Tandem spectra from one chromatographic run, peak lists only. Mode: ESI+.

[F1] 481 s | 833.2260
strong (>30%): 833.228
medium (5-30%): 215.098 399.206 445.216 456.230 457.163 626.848 628.180 787.219 800.460
weak (<5%): 101.057 149.022 229.053 336.267 411.880 414.161 445.155 459.111 540.236 667.384 690.289 715.318 730.255 747.265 763.652 763.932 803.785 815.221

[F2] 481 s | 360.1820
strong (>30%): 139.005 140.005 157.014
medium (5-30%): 111.006 111.013 112.006 141.004 141.011 169.053 177.131 178.133 197.019 199.043 212.070 214.087 224.178 237.141 278.864 279.164 282.190 301.143 303.170
weak (<5%): 152.039 164.109 217.167 233.029 283.201 291.140

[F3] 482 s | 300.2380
strong (>30%): 93.072 113.000 174.135 177.127 215.989 242.190 282.197
medium (5-30%): 83.087 105.065 110.977 123.120 127.094 129.887 145.100 150.037 157.038 157.053 159.129 161.135 181.094 197.130 200.112 200.146 215.999 258.220 259.169 263.283 272.074

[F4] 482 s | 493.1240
strong (>30%): 247.098 313.238 395.236
medium (5-30%): 88.026 161.059 177.103 189.048 196.185 208.069 235.181 245.035 247.059 247.111 265.104 265.117 266.109 276.228 279.200 293.171 339.209 359.299 395.255 401.319 411.236 435.111 441.307 448.196 452.235

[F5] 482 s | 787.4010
strong (>30%): 411.200
medium (5-30%): 399.189 399.206 412.208
weak (<5%): 400.198 400.215 412.192

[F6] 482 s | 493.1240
strong (>30%): 247.094 247.104 265.110
medium (5-30%): 133.942 182.115 189.061 203.039 207.066 208.096 233.119 235.136 247.080 265.080 287.083 287.097 313.256 314.250 343.190 373.297 395.260 409.372 413.308 415.276 428.335 436.118 447.170 475.269 475.328

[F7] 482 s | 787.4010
strong (>30%): 411.199
medium (5-30%): 399.198 399.212 412.204
weak (<5%): 399.172

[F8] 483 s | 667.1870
strong (>30%): 210.126 377.113 413.133 453.122 471.168 493.144
medium (5-30%): 120.079 189.055 207.063 237.074 247.094 266.117 394.170 408.732 435.229 448.294 458.177 461.147 471.146 472.169 531.671 555.718 591.171 592.115 609.187 635.168 637.689 649.407

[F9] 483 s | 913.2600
strong (>30%): 913.255
medium (5-30%): 765.435
weak (<5%): 121.015 244.161 253.049 291.186 451.145 464.247 487.148 533.138 572.270 591.289 604.788 615.195 618.306 662.158 662.274 678.799 694.069 697.716 703.515 769.411 853.028 868.412 869.453 873.257 891.358 895.473

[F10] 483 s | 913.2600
strong (>30%): 913.250
weak (<5%): 131.065 145.051 149.023 283.154 337.247 399.188 411.200 424.398 483.135 535.226 629.212 644.406 705.433 708.328 736.388 753.243 756.377 784.981 831.122 833.245 850.429 860.476 871.034 883.667 895.982 904.111 905.904

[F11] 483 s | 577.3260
strong (>30%): 99.043 111.122 125.065 169.089 185.078 193.055 213.119 231.105 275.161 291.142 341.731 363.043 372.725 374.272 384.268 386.838 392.212 414.180 415.149 444.211 445.274 448.151 477.326 488.567 504.228 517.273 521.221 538.287

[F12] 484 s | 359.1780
strong (>30%): 129.019 139.003
medium (5-30%): 111.008 157.016
weak (<5%): 140.012

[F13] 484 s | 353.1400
strong (>30%): 81.072 83.015 123.115 141.967 151.074 160.112 173.135 189.139 196.131 199.093 199.107 204.988 220.039 223.097 245.129 245.179 251.123 252.132 255.912 267.118 276.019 279.152 284.149 294.184 305.213 313.132 335.169 336.279

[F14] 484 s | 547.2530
strong (>30%): 89.062 265.115 279.120 377.163 429.205 456.733 459.243 507.236 526.244 529.338 531.270 547.246
medium (5-30%): 140.072 265.102 275.108 281.071 323.146 341.177 376.122 376.199 377.298 419.248 442.686 450.312 478.263 488.249 501.217 511.335

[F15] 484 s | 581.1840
strong (>30%): 113.060 129.055 173.094 199.124 201.177 260.967 266.138 272.083 283.095 359.228 386.684 431.117 474.496 505.245 523.286 534.301 544.245 547.810 549.263
medium (5-30%): 91.053 113.121 226.067 242.077 245.087 297.252 341.144 353.680 370.128

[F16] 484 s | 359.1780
strong (>30%): 129.019 139.003
medium (5-30%): 111.008 157.014
weak (<5%): 140.006 185.082 285.140

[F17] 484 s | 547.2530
strong (>30%): 71.050 125.058 157.015 157.101 163.114 177.136 238.109 268.271 308.183 319.151 320.236 321.979 334.131 338.689 375.165 383.217 406.051 411.106 489.263 489.294 490.278 497.234 500.330 501.272 502.227 507.771 508.892 512.355

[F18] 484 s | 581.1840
strong (>30%): 99.046 148.125 193.095 201.090 247.140 265.197 268.267 270.051 290.137 319.147 369.149 370.282 370.437 412.135 443.953 444.236 450.981 474.173 486.868 505.243 540.194 542.291 546.271 562.265 574.257
medium (5-30%): 191.182 205.103 335.068

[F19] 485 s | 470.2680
strong (>30%): 268.264
medium (5-30%): 269.267 313.323
weak (<5%): 314.324 360.014

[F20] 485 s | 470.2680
strong (>30%): 268.264
medium (5-30%): 269.269 313.322
weak (<5%): 314.327 360.006

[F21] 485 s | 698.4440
strong (>30%): 473.302
medium (5-30%): 206.044 268.266 474.303 475.304
weak (<5%): 206.059 229.077 269.266 335.310 474.329 698.452

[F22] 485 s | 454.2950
strong (>30%): 268.267 269.268
medium (5-30%): 270.271 271.275
weak (<5%): 131.092

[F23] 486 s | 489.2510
strong (>30%): 222.020 268.267
medium (5-30%): 222.034 269.264 343.100
weak (<5%): 137.103 176.968 184.137 187.066 245.093 245.149 247.064 260.165 269.279 313.321 319.194 343.198 348.167 349.152 351.280 453.347 476.311

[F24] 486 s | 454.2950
strong (>30%): 269.267
medium (5-30%): 214.024 268.266 270.268 270.279 271.278
weak (<5%): 137.136 173.093 186.081 192.186 203.114 221.154 267.155 268.252 269.290 271.263 271.293 331.082 343.259 360.136 372.210 375.292 380.093 397.207 401.330 413.214 413.235 419.281

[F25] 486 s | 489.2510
strong (>30%): 222.020 268.263
medium (5-30%): 113.063 161.129 173.140 204.018 224.021 243.019 243.030 244.168 268.279 269.263 305.112 305.143 348.165 415.239
weak (<5%): 121.097 167.009 169.118 201.165 266.106 317.253 318.260 338.264 341.166 347.145 349.162 449.269

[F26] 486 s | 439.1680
strong (>30%): 399.202
medium (5-30%): 123.125 128.068 139.119 142.167 149.138 201.166 203.174 205.167 215.187 268.267 271.218 274.916 305.145 310.233 327.137 327.157 357.974 365.114 379.178 379.662 381.147 398.286 399.150 399.187 400.206 421.251 422.340

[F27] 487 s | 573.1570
strong (>30%): 229.048 428.078 453.116
medium (5-30%): 120.087 143.128 149.028 150.025 171.006 172.111 198.140 229.214 230.057 261.159 268.268 341.186 367.125 368.160 381.055 385.157 393.762 395.089 407.144 453.158 489.291 509.065 527.254 556.212 558.189

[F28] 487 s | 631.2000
strong (>30%): 100.122 136.081 207.066 265.112 284.182 293.223 318.133 349.203
medium (5-30%): 99.080 175.112 179.038 286.141 311.141 377.249 387.250 434.145 487.315 498.399 518.346 531.374 546.219 550.330 573.169 579.250 579.594 585.336 597.803 614.324

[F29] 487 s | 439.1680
strong (>30%): 327.147 399.198
medium (5-30%): 135.127 149.034 155.053 157.103 159.124 171.116 189.174 201.097 210.051 237.162 247.170 253.089 255.135 264.276 265.106 270.204 297.056 323.151 336.188 363.277 367.214 367.291 398.217 403.289 411.168 439.162

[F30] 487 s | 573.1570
strong (>30%): 229.048
medium (5-30%): 155.110 171.006 187.112 207.065 210.056 229.062 245.124 245.151 261.138 265.106 265.118 275.078 349.199 363.139 392.346 450.703 453.131 492.105 496.147 515.130 516.261 541.127 541.211 542.171 544.760 555.285 555.328

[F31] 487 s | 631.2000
strong (>30%): 631.208
medium (5-30%): 89.060 115.083 133.088 207.072 226.184 265.105 318.150 327.172 338.202 340.282 350.154 417.078 425.171 426.170 512.160 518.347 543.257 573.101 573.165 588.061 591.187 602.804 613.338 614.079
weak (<5%): 125.148 137.061 518.235

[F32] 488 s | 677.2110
strong (>30%): 265.107
medium (5-30%): 149.021 207.068 266.109
weak (<5%): 105.041 149.030 247.097

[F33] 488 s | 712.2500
strong (>30%): 265.107
medium (5-30%): 149.025 207.065 266.112
weak (<5%): 413.130 471.168

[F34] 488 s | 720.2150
strong (>30%): 720.225
medium (5-30%): 265.107 516.282
weak (<5%): 125.027 207.064 208.066 264.143 266.114 267.110 267.125 273.108 279.193 303.110 331.195 416.132 498.118 515.773 546.253 559.332 583.869 597.174 618.334 642.291 675.154 686.378 697.898 703.377 705.806

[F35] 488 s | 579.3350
strong (>30%): 135.082 147.083 196.089 224.892 229.986 245.143 268.273 279.107 301.078 303.152 321.099 333.208 350.101 391.230 409.207 424.191 444.182 445.381 448.269 448.294 450.228 452.279 474.148 486.118 505.262 517.271 522.350 562.439

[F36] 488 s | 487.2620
strong (>30%): 147.078 202.103 225.006 244.112 245.111 245.127 246.136 249.147 259.054 271.249 275.150 275.172 279.118 289.101 295.209 301.216 313.142 321.139 323.097 324.110 336.218 347.163 387.160 405.170 447.155 447.249 469.374 470.233

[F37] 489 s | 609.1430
strong (>30%): 333.264 448.181 479.653 552.685 581.163 587.850
medium (5-30%): 69.048 133.088 140.065 229.089 300.168 335.183 363.128 377.209 415.223 417.205 418.783 432.035 454.146 481.193 523.164 525.226 536.306 540.719 546.158 569.056 581.908 587.303

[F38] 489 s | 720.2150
strong (>30%): 149.022 207.066 265.107 266.112 312.103 420.986 423.245 507.125 516.277 535.059 545.401 629.400 635.033 680.860 703.389
medium (5-30%): 83.093 150.025 275.229 369.029 406.250 577.311 585.300 595.183 630.741 642.264 664.881 681.892 702.408

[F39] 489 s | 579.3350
strong (>30%): 196.177 207.118 240.226 285.126 300.120 326.055 333.213 337.133 352.217 360.175 386.680 421.141 506.093 523.258
medium (5-30%): 105.064 187.154 301.090 309.098 320.289 354.130 392.767 393.195 411.065 413.124 483.081 489.199 541.339 561.266

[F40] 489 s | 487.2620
strong (>30%): 487.269
medium (5-30%): 55.055 99.009 100.106 166.128 176.120 195.133 197.123 239.067 240.031 253.190 321.145 346.129 364.156 368.085 369.256 374.362 406.101 406.118 406.308 429.221 432.180 440.250 446.254 452.293 469.297 471.236 483.465

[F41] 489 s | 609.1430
strong (>30%): 89.062 128.066 244.113 260.020 287.114 304.173 307.995 331.256 336.152 351.269 371.152 402.203 408.948 411.190 447.324 468.310 494.681 500.094 507.020 522.183 546.318 546.352 549.343 578.299 580.803 581.179 582.396 592.396

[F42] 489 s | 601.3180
strong (>30%): 89.066 101.067 151.050 192.183 209.084 221.126 227.135 229.044 326.162 330.205 350.023 361.231 377.204 382.061 385.317 411.196 463.086 469.285 478.932 497.257 550.045 556.264 565.293 575.276 583.223 583.424 592.270 601.320

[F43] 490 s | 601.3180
strong (>30%): 99.083 133.091 174.145 229.054 263.132 317.150 418.261 488.264 501.927 601.312
medium (5-30%): 95.087 163.110 229.044 277.149 328.160 336.197 344.097 373.099 400.204 433.194 489.986 500.329 513.167 523.560 528.228 547.429 581.749 583.345

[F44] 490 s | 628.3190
strong (>30%): 114.093 149.025 169.038 210.134 229.104 266.097 275.128 278.154 296.164 297.186 302.128 307.136 310.137 333.195 347.086 359.138 364.053 370.221 421.344 462.226 479.753 488.097 527.293 528.091 554.177 582.307 587.266 599.304

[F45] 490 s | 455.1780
strong (>30%): 113.063 115.082 133.100 135.094 266.201 268.180 296.335 297.184 312.116 323.174 327.144 362.179 373.166 397.189 401.254 406.724 414.198 414.239 415.167 438.272 455.179
medium (5-30%): 99.080 128.979 173.054 230.124 331.134 337.180 438.314

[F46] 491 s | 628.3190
strong (>30%): 80.059 167.031 180.077 201.170 284.995 289.136 320.195 369.078 389.043 405.232 445.113 458.265 463.740 467.217 478.151 491.228 498.219 500.368 505.252 522.822 536.319 536.389 552.122 556.697 557.319 578.327 589.002 611.391

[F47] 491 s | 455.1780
strong (>30%): 81.074 127.073 133.099 135.119 142.164 150.095 151.034 155.112 160.150 165.100 167.106 171.115 177.113 189.054 189.067 205.172 219.172 240.234 272.103 295.169 326.239 329.093 329.193 374.132 392.296 397.189 415.181 424.227

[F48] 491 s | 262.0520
strong (>30%): 247.058 248.065
medium (5-30%): 105.035 105.072 107.092 108.076 109.071 115.058 119.083 121.085 128.067 129.067 142.079 143.079 146.079 161.046 165.073 175.036 175.060 203.090 206.043 211.068 219.112 229.097 233.139 235.151 245.098 247.147

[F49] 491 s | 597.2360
strong (>30%): 113.066 149.033 335.692 359.162 360.158 422.780 550.234
medium (5-30%): 133.098 151.078 199.152 253.074 265.181 325.078 337.080 355.101 381.722 394.237 405.133 417.264 435.916 442.307 455.170 456.095 456.203 477.219 489.330 495.751 529.247

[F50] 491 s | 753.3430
strong (>30%): 753.346
medium (5-30%): 126.095 133.086 237.138 331.104 361.171 378.175 397.248 399.169 423.309 467.231 495.179 536.245 539.133 578.985 600.903 627.301 637.201 657.209 666.289 666.980 667.267 697.118 722.696 732.329 733.844 738.729 738.974

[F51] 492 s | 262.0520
strong (>30%): 247.062
medium (5-30%): 67.060 95.085 111.085 117.075 145.110 161.022 162.985 166.000 175.056 175.068 175.115 187.150 189.078 193.107 218.108 229.104 232.118 233.127 235.057 242.119 247.136
weak (<5%): 93.070 95.047 109.103 161.038 189.071 222.098

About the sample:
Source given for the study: cover crops
Preparation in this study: Root exudates analyzed by UPLC coupled to Xevo G2-XS Q-TOF mass spectrometer in fast DDA mode.
Material: root exudate
Study: CoverCrop RootExudates LCMS/MS DDA
